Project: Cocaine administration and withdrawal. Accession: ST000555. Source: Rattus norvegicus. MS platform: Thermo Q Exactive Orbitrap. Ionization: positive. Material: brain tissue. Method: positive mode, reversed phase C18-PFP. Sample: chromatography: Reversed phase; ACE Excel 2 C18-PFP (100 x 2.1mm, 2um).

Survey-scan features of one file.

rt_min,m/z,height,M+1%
5.85,728.5,3.5e4,-
5.85,693.5,3.5e4,66
5.85,623.4,3.4e4,-
5.85,709.4,3.4e4,72
5.85,641.3,3.3e4,-
5.86,167.1,1.2e5,16
5.86,627.2,8.7e4,47
5.86,591.2,6.4e4,55
5.86,621.4,6.3e4,62
5.86,629.3,6.2e4,65
5.86,631.4,5.2e4,-
5.86,881.9,4.5e4,-
5.86,368.9,4.3e4,-
5.86,620.6,4.2e4,-
5.86,723.6,4.2e4,68
5.86,407.5,3.8e4,-
5.86,582.3,3.6e4,-
5.86,327.2,3.4e4,-
5.86,880.1,3.4e4,-
5.86,907.8,3.3e4,68
5.86,491.2,3.2e4,-
5.86,647.5,3.2e4,-
5.86,714.3,3.2e4,-
5.87,371.1,1.2e5,-
5.87,627.4,7.4e4,55
5.87,621.2,7.0e4,56
5.87,728.1,6.2e4,-
5.87,283.2,5.8e4,-
5.87,603.3,5.5e4,-
5.87,492.3,5.3e4,-
5.87,661.2,4.6e4,-
5.87,367.3,3.9e4,-
5.87,479.3,3.6e4,-
5.87,478.3,3.5e4,-
5.87,804.5,3.4e4,-
5.87,942.2,3.3e4,-
5.87,737.8,1.1e5,-
5.87,160.4,6.3e4,-
5.87,659.6,4.4e4,-
5.87,997.9,3.3e4,-
5.88,387.2,6.1e4,-
5.90,268.6,3.6e4,-
5.90,96.8,1.1e5,-
5.90,660.2,5.9e4,-
5.90,274.9,3.4e4,-
5.91,282.5,5.3e4,33
5.91,200.2,3.3e4,-
5.93,882.4,9.6e4,-
5.93,442.0,3.5e4,-
5.94,453.3,8.0e4,-
5.95,511.2,4.7e4,-
5.95,746.5,4.7e4,-
5.95,438.5,4.3e4,-
5.95,825.7,7.9e4,-
5.95,873.4,6.8e4,48
5.95,459.2,5.8e4,40
5.95,958.4,4.3e4,-
5.95,853.1,4.1e4,57
5.95,855.1,4.1e4,-
5.95,868.7,3.6e4,-
5.95,864.4,3.4e4,-
5.95,722.3,3.4e4,-
5.95,490.0,3.2e4,-
5.96,495.5,1.2e5,41
5.96,680.9,1.1e5,45
5.96,510.2,6.9e4,-
5.96,800.2,6.7e4,-
5.96,892.4,6.4e4,48
5.96,890.0,6.3e4,63
5.96,798.4,5.9e4,-
5.96,799.2,5.3e4,-
5.96,509.5,5.3e4,-
5.96,614.7,4.8e4,-
5.96,408.5,4.8e4,-
5.96,696.2,4.1e4,-
5.96,847.7,3.8e4,-
5.96,532.1,3.7e4,-
5.96,439.4,3.3e4,-
5.97,426.4,1.3e5,-
5.97,496.0,1.3e5,48
5.97,816.0,1.0e5,-
5.97,494.9,8.6e4,-
5.97,685.9,7.2e4,-
5.97,686.9,7.2e4,-
5.97,887.8,5.8e4,-
5.97,634.5,5.6e4,-
5.97,918.5,4.7e4,-
5.97,933.1,4.5e4,46
5.97,485.1,4.4e4,-
5.97,959.1,4.2e4,-
5.97,856.7,4.1e4,80
5.97,971.1,4.0e4,51
5.97,759.7,3.7e4,-
5.97,700.4,3.6e4,-
5.97,943.3,3.4e4,-
5.97,468.0,3.4e4,-
5.97,770.6,3.4e4,-
5.97,970.0,3.2e4,-
5.97,427.3,1.4e5,44
5.97,687.5,1.1e5,-
5.97,694.6,9.7e4,56
5.97,692.6,8.7e4,-
5.97,440.0,7.2e4,-
5.97,693.6,6.7e4,-
5.97,691.8,6.6e4,-
5.97,429.4,5.7e4,-
5.97,502.6,5.4e4,-
5.97,528.2,4.5e4,44
5.97,792.1,4.3e4,-
5.97,907.4,4.1e4,-
5.97,780.0,4.0e4,-
5.97,484.0,3.6e4,-
5.97,788.7,3.5e4,-
5.97,886.8,3.5e4,-
5.97,778.0,3.5e4,-
5.97,730.5,3.5e4,-
5.97,709.1,3.5e4,-
5.97,701.5,3.4e4,-
5.97,532.9,3.4e4,-
5.97,877.4,3.4e4,-
5.97,662.3,3.2e4,-
5.98,536.0,5.1e4,-
5.99,207.9,1.3e5,-
5.99,328.1,8.1e4,-
5.99,203.2,6.2e4,-
5.99,393.0,4.2e4,-
5.99,382.9,3.9e4,-
5.99,425.0,3.3e4,-
6.00,176.1,1.2e5,-
6.00,288.8,7.8e4,-
6.00,256.1,4.9e4,-
6.00,242.9,4.6e4,-
6.00,356.7,4.2e4,-
6.00,287.3,3.9e4,-
6.00,249.2,3.8e4,-
6.00,229.0,3.8e4,-
6.00,302.8,3.7e4,-
6.00,354.9,3.6e4,-
6.00,271.0,3.5e4,-
6.00,312.0,3.4e4,-
6.00,387.0,3.2e4,-
6.00,538.5,3.2e4,-
6.00,316.8,3.2e4,-
6.01,204.1,1.1e5,-
6.01,282.0,5.1e4,-
6.01,314.7,4.3e4,-
6.01,391.1,3.4e4,-
6.01,354.4,3.3e4,-
6.01,273.0,3.2e4,-
6.01,385.0,3.2e4,-
6.02,254.6,4.5e4,-
6.02,260.9,3.5e4,-
6.02,614.2,4.2e4,-
6.02,450.3,3.7e4,-
6.03,288.1,3.7e4,-
6.03,263.0,3.3e4,-
6.04,612.2,9.0e4,49
6.04,660.2,6.0e4,-
6.04,300.3,4.5e4,-
6.05,409.0,1.1e5,-
6.05,486.4,3.9e4,38
6.07,234.1,3.7e4,-
6.07,572.3,3.7e4,-
6.07,862.1,3.2e4,57
6.09,376.1,4.9e4,-
6.09,602.3,4.7e4,-
6.09,596.2,3.4e4,-
6.09,610.3,1.4e5,-
6.09,410.9,1.0e5,42
6.09,413.0,6.8e4,-
6.09,603.5,5.3e4,-
6.09,415.0,4.1e4,-
6.09,402.8,4.0e4,-
6.10,636.2,1.4e5,48
6.10,654.2,9.2e4,51
6.10,393.1,5.9e4,-
6.10,662.2,4.7e4,67
6.10,664.3,4.4e4,42
6.10,419.1,3.8e4,-
6.10,756.5,3.7e4,55
6.10,635.4,3.6e4,-
6.10,489.4,3.3e4,50
6.11,609.4,9.4e4,-
6.12,96.3,5.5e4,-
6.12,600.4,3.5e4,-
6.12,714.4,3.3e4,-
6.12,101.2,1.0e5,-
6.12,604.3,8.6e4,-
6.12,300.5,5.4e4,-
6.12,593.3,3.4e4,-
6.13,204.2,6.2e4,-
6.14,338.4,1.4e5,28
6.14,354.9,4.5e4,-
6.15,605.4,4.4e4,-
6.15,313.1,3.2e4,-
6.15,598.2,6.5e4,52
6.15,738.4,3.5e4,51
6.16,282.0,4.9e4,-
6.17,537.5,3.6e4,-
6.18,423.1,5.0e4,43
6.18,597.4,3.6e4,-
6.18,700.2,1.0e5,60
6.18,254.8,5.3e4,-
6.18,686.2,4.4e4,-
6.18,683.5,3.4e4,-
6.19,643.2,6.5e4,-
6.19,607.5,6.4e4,-
6.19,268.0,4.2e4,-
6.20,314.2,4.8e4,-
6.20,254.2,3.5e4,-
6.21,268.7,1.2e5,-
6.21,288.7,5.6e4,-
6.21,630.3,3.5e4,60
6.21,141.2,1.4e5,-
6.21,251.1,7.5e4,-
6.21,606.3,5.0e4,-
6.21,297.2,3.4e4,-
6.21,613.4,3.3e4,-
6.22,155.1,9.4e4,-
6.22,279.2,4.8e4,-
6.22,893.0,4.5e4,-
6.23,636.3,1.0e5,-
6.23,300.0,3.4e4,-
6.25,274.9,3.6e4,-
6.25,153.1,1.4e5,-
6.25,206.8,9.5e4,-
6.25,212.9,8.0e4,-
6.25,208.8,5.3e4,-
6.25,268.2,4.4e4,-
6.25,237.1,3.3e4,-
6.26,172.2,7.8e4,-
6.26,204.2,7.1e4,-
6.26,524.2,6.5e4,37
6.26,200.9,5.7e4,-
6.26,174.1,4.3e4,-
6.27,212.1,4.8e4,-
6.28,216.2,5.2e4,-
6.28,221.2,4.6e4,-
6.28,202.1,4.0e4,-
6.28,281.1,3.2e4,-
6.28,127.2,1.0e5,-
6.28,194.0,8.5e4,-
6.28,220.1,4.9e4,-
6.28,200.1,3.9e4,-
6.28,297.0,3.6e4,-
6.28,874.4,3.2e4,-
6.29,165.0,1.1e5,-
6.29,198.0,9.4e4,-
6.29,295.0,5.1e4,-
6.29,295.9,3.3e4,-
6.30,246.1,3.3e4,-
6.30,193.2,3.5e4,-
6.31,95.9,9.1e4,-
6.32,196.8,1.5e5,-
6.32,188.0,5.2e4,-
6.32,223.1,3.9e4,-
6.35,164.1,1.0e5,-
6.37,96.1,1.0e5,-
6.38,210.9,3.4e4,-
6.60,209.8,1.0e5,-
